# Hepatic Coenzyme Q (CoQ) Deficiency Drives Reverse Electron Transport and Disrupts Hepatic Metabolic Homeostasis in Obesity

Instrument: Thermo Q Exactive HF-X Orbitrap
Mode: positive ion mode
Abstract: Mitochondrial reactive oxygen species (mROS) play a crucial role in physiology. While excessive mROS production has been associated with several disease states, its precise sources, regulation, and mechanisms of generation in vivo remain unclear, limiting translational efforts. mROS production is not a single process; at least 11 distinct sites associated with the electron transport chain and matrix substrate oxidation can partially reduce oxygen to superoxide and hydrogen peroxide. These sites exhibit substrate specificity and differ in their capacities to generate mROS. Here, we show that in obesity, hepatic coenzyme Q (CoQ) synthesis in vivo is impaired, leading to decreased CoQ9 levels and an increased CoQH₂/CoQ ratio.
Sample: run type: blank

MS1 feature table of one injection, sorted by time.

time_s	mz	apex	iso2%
1177	329.206	8.1e3	-
1177	239.070	8.1e3	-
1177	297.096	7.3e3	-
1177	212.165	7.1e3	-
1178	179.154	7.8e3	-
1178	135.092	7.2e3	-
1180	206.154	8.9e3	-
1181	274.894	1.3e4	-
1181	277.201	1.0e4	-
1181	338.163	6.9e3	-
1181	228.196	6.2e3	-
1182	150.113	8.9e3	-
1182	281.090	7.9e3	-
1184	114.114	1.0e4	-
1184	302.144	7.7e3	-
1185	133.076	1.9e4	-
1185	707.590	7.4e3	-
1185	251.945	6.6e3	-
1187	702.635	7.7e3	-
1187	178.903	6.6e3	-
1187	113.133	6.2e3	-
1188	309.227	1.0e4	-
1188	303.903	9.2e3	-
1188	450.341	7.4e3	-
1188	117.091	7.2e3	-
1190	211.181	2.0e4	-
1190	195.074	1.7e4	-
1190	624.629	1.3e4	-
1190	271.098	1.2e4	-
1190	126.128	1.1e4	-
1190	152.107	9.1e3	-
1190	257.100	8.4e3	-
1190	203.956	7.5e3	-
1190	107.967	6.7e3	-
1190	129.957	6.6e3	-
1190	199.144	6.0e3	-
1191	741.654	4.3e4	-
1191	274.910	2.0e4	-
1191	167.155	1.7e4	-
1191	136.112	1.4e4	-
1191	239.083	1.3e4	-
1191	155.154	1.0e4	-
1191	351.158	9.8e3	-
1191	250.892	9.1e3	-
1191	334.865	8.4e3	-
1191	166.142	8.3e3	-
1191	298.110	6.9e3	-
1191	106.066	6.6e3	-
1191	102.969	6.1e3	-
1193	115.123	1.1e4	-
1193	167.107	7.0e3	-
1193	243.183	6.7e3	-
1193	239.284	5.4e3	-
1194	216.982	1.6e4	-
1194	219.112	1.1e4	-
1194	182.118	7.5e3	-
1195	282.953	1.1e4	-
1195	203.184	9.6e3	-
1195	192.158	8.2e3	-
1195	170.118	7.5e3	-
1195	237.010	6.9e3	-
1195	283.263	6.8e3	-
1197	195.173	1.7e4	-
1197	239.216	1.6e4	-
1197	110.097	1.1e4	-
1197	217.163	1.0e4	-
1197	208.181	8.4e3	-
1197	210.197	8.1e3	-
1197	86.097	8.0e3	-
1199	241.032	2.2e4	-
1199	742.658	2.1e4	-
1199	262.192	1.3e4	-
1199	364.143	6.8e3	-
1200	218.016	1.6e4	-
1200	124.076	7.7e3	-
1200	154.123	7.6e3	-
1200	127.076	7.2e3	-
1201	209.139	1.1e4	-
1203	178.903	9.6e3	-
1203	195.149	9.0e3	-
1203	121.029	8.7e3	-
1203	325.143	8.3e3	-
1203	275.095	7.9e3	-
1203	147.931	6.8e3	-
1204	206.118	2.2e4	-
1204	95.061	1.1e4	-
1204	242.157	9.3e3	-
1206	98.995	7.8e3	-
1206	222.149	7.5e3	-
1207	192.139	2.9e4	-
1207	239.998	2.3e4	-
1207	238.964	1.7e4	-
1207	239.217	1.6e4	-
1207	186.186	1.5e4	-
1207	261.110	1.0e4	-
1207	116.053	1.0e4	-
1207	235.077	9.2e3	-
1207	123.041	8.9e3	-
1207	291.253	8.7e3	-
1207	121.085	8.7e3	-
1207	351.100	7.8e3	-
1207	224.176	6.4e3	-
1209	150.128	1.8e4	-
1209	477.310	1.0e4	-
1209	92.038	1.0e4	-
1209	193.144	8.0e3	-
1209	275.258	7.0e3	-
1209	149.108	6.6e3	-
1209	113.133	5.5e3	-
1212	169.134	1.2e4	-
1212	212.165	1.0e4	-
1212	329.206	8.0e3	-
1213	191.018	8.7e3	-
1213	185.081	8.3e3	-
1213	180.896	7.9e3	-
1213	187.127	7.8e3	-
1213	279.094	6.8e3	-
1215	195.173	1.6e4	-
1215	273.973	1.0e4	-
1215	197.184	9.3e3	-
1215	101.985	8.0e3	-
1215	314.142	7.3e3	-
1215	203.956	7.1e3	-
1215	421.336	7.1e3	-
1216	220.888	1.6e4	-
1216	88.024	1.4e4	-
1216	286.860	8.9e3	-
1216	304.176	7.8e3	-
1216	414.270	6.3e3	-
1217	374.858	1.2e4	-
1217	196.133	9.6e3	-
1217	115.088	8.9e3	-
1219	239.083	1.4e4	-
1219	200.201	1.3e4	-
1219	268.999	1.1e4	-
1219	193.170	1.0e4	-
1219	97.065	8.9e3	-
1219	346.132	8.0e3	-
1219	175.090	7.0e3	-
1220	130.123	9.3e3	-
1222	404.883	1.0e4	-
1222	141.127	6.6e3	-
1223	81.521	1.3e4	-
1223	106.066	8.6e3	-
1223	437.236	7.1e3	-
1223	115.965	6.5e3	-
1225	139.963	1.5e4	-
1225	135.092	1.4e4	-
1225	140.032	1.3e4	-
1225	222.885	1.0e4	-
1225	180.039	7.7e3	-
1225	181.073	7.2e3	-
1225	321.914	6.7e3	-
1226	208.181	7.0e3	-
1226	198.160	6.4e3	-
1228	316.002	8.6e3	-
1228	179.155	7.8e3	-
1229	237.010	8.2e3	-
1229	262.228	6.8e3	-
1231	195.074	1.4e4	-
1231	166.086	1.1e4	-
1231	183.149	1.1e4	-
1231	321.935	7.6e3	-
1232	264.943	2.3e4	-
1232	286.860	8.6e3	-
1232	340.883	6.2e3	-
1234	196.927	6.5e3	-
1235	280.974	1.5e4	-
1235	131.118	6.2e3	-
1237	449.338	2.7e4	-
1237	252.207	7.0e3	-
1238	239.081	1.6e4	-
1238	207.914	9.6e3	-
1240	115.088	9.7e3	-
1240	235.077	9.6e3	-
1240	217.046	9.5e3	-
1240	185.081	7.9e3	-
1240	171.993	7.8e3	-
1240	113.133	6.7e3	-
1240	222.893	6.3e3	-
1241	309.227	1.0e4	-
1241	116.053	8.9e3	-
1241	244.191	8.5e3	-
1241	322.135	7.8e3	-
1241	346.859	7.1e3	-
1241	164.991	7.0e3	-
1241	259.939	6.4e3	-
1243	101.108	2.2e4	-
1243	114.070	9.9e3	-
1243	250.192	8.9e3	-
1243	203.956	8.8e3	-
1243	272.186	8.7e3	-
1243	250.892	8.2e3	-
1243	351.159	8.2e3	-
1243	144.063	8.1e3	-
1243	95.061	8.0e3	-
1243	224.176	7.8e3	-
1243	208.181	7.1e3	-
1244	350.897	1.4e4	-
1244	434.813	9.9e3	-
1244	191.018	8.6e3	-
1244	220.895	7.9e3	-
1246	284.868	9.3e3	-
1246	242.157	8.4e3	-
1246	178.903	8.4e3	-
1246	159.158	7.3e3	-
1247	98.995	1.1e4	-
1247	196.927	8.5e3	-
1249	118.123	1.0e4	-
1249	226.211	9.2e3	-
1249	299.931	7.0e3	-
1250	222.884	1.2e4	-
1250	415.254	9.9e3	-
1250	260.906	8.1e3	-
1250	267.172	7.1e3	-
1252	239.217	1.4e4	-
1252	280.887	1.0e4	-
1252	184.145	8.7e3	-
1252	202.000	8.3e3	-
1252	255.075	7.8e3	-
1253	116.107	3.1e4	-
1253	170.154	9.7e3	-
1255	334.865	1.1e4	-
1255	114.114	9.4e3	-
1255	247.907	9.4e3	-
1256	308.886	1.7e4	-
1256	115.964	9.1e3	-
1256	182.190	8.5e3	-
1256	112.087	6.9e3	-
1258	139.972	1.8e4	-
1258	429.369	1.2e4	-
1258	88.024	1.1e4	-
1258	183.149	1.0e4	-
1258	155.118	1.0e4	-
1258	450.844	8.3e3	-
1258	198.185	7.9e3	-
1259	236.176	1.4e4	-
1259	224.176	1.0e4	-
1259	252.207	8.2e3	-
1259	153.101	7.2e3	-
1260	410.851	7.9e3	-
1262	217.163	9.0e3	-
1262	126.092	6.8e3	-
1264	143.118	1.8e4	-
1264	184.003	1.1e4	-
1264	152.107	9.6e3	-
1264	245.928	8.6e3	-
1264	142.977	7.1e3	-
1265	184.145	1.2e4	-
1265	309.227	6.8e3	-
1267	88.113	1.8e4	-
1267	248.212	9.3e3	-
1267	205.935	8.0e3	-
1267	200.201	7.9e3	-
1268	136.062	7.9e3	-
1271	345.914	9.2e3	-
1271	193.144	8.0e3	-
1271	111.021	6.5e3	-
1273	140.032	1.8e4	-
1273	85.077	1.3e4	-
1273	180.940	1.1e4	-
1273	217.047	1.0e4	-
1273	299.932	9.9e3	-
1273	477.310	8.5e3	-
1273	224.176	7.3e3	-
1274	307.161	1.2e4	-
1274	201.998	8.4e3	-
1274	209.138	7.3e3	-
1276	154.134	1.1e4	-
1276	380.922	1.1e4	-
1276	461.359	6.9e3	-
1277	86.061	8.7e3	-
1277	255.075	7.7e3	-
1279	115.089	1.3e4	-
1279	101.985	8.5e3	-
1279	214.895	7.4e3	-
1280	242.157	8.9e3	-
1280	205.935	7.7e3	-
1281	136.074	9.0e3	-
1281	325.143	8.1e3	-
1283	108.081	1.4e4	-
1283	170.926	1.4e4	-
1283	81.045	1.2e4	-
1283	173.939	7.9e3	-
1284	362.824	9.8e3	-
1284	338.863	9.7e3	-
1284	175.090	6.7e3	-
1286	222.893	8.8e3	-
1286	91.028	7.6e3	-
1287	200.201	1.1e4	-
1290	220.895	9.5e3	-
1291	139.972	3.3e4	-
1291	204.901	1.2e4	-
1291	194.165	1.1e4	-
1291	140.021	1.0e4	-
1291	99.092	8.4e3	-
1293	209.150	1.5e4	-
1293	343.871	1.5e4	-
1293	81.521	1.4e4	-
1293	118.123	1.1e4	-
1293	390.259	9.1e3	-
1293	196.918	9.1e3	-
1293	233.201	7.1e3	-
1294	271.098	1.5e4	-
1294	444.827	1.2e4	-
1294	275.971	1.2e4	-
1294	419.316	1.1e4	-
1295	348.840	1.0e4	-
1297	289.918	7.7e3	-
1298	342.232	2.4e4	-
1298	394.876	2.3e4	-
1298	229.203	9.9e3	-
1299	270.970	2.2e4	-
1299	180.984	1.9e4	-
1299	291.968	1.5e4	-
1299	410.851	1.0e4	-
1301	356.901	2.4e4	-
1301	380.873	1.1e4	-
1302	385.255	4.2e4	-
1302	358.899	3.5e4	-
1302	341.872	3.3e4	-
1302	339.874	2.8e4	-
1302	175.039	2.3e4	-
1302	360.897	1.8e4	-
1302	392.878	1.8e4	-
1302	209.915	1.8e4	-
1302	251.945	1.5e4	-
1302	367.865	1.3e4	-
1302	215.012	1.1e4	-
1302	262.192	1.1e4	-
1302	264.943	1.0e4	-
1302	477.310	9.2e3	-
1302	222.884	7.9e3	-
1304	198.055	4.0e4	-
1304	122.980	2.9e4	-
1304	307.940	2.7e4	-
1304	117.114	2.5e4	-
1304	276.934	2.4e4	-
1304	239.032	2.3e4	-
1304	216.028	1.7e4	-
1304	253.943	1.4e4	-
1305	180.033	3.8e4	-
1305	205.034	2.8e4	-
1305	211.913	1.5e4	-
1305	396.874	1.4e4	-
1305	158.978	8.6e3	-
1307	205.015	1.1e4	-
1308	256.976	1.3e4	-
1308	256.984	1.2e4	-
1309	231.981	1.3e4	-
1309	184.025	1.1e4	-
1310	221.966	1.2e4	-
1310	338.863	1.1e4	-
1310	83.086	1.1e4	-
1313	229.236	1.0e4	-
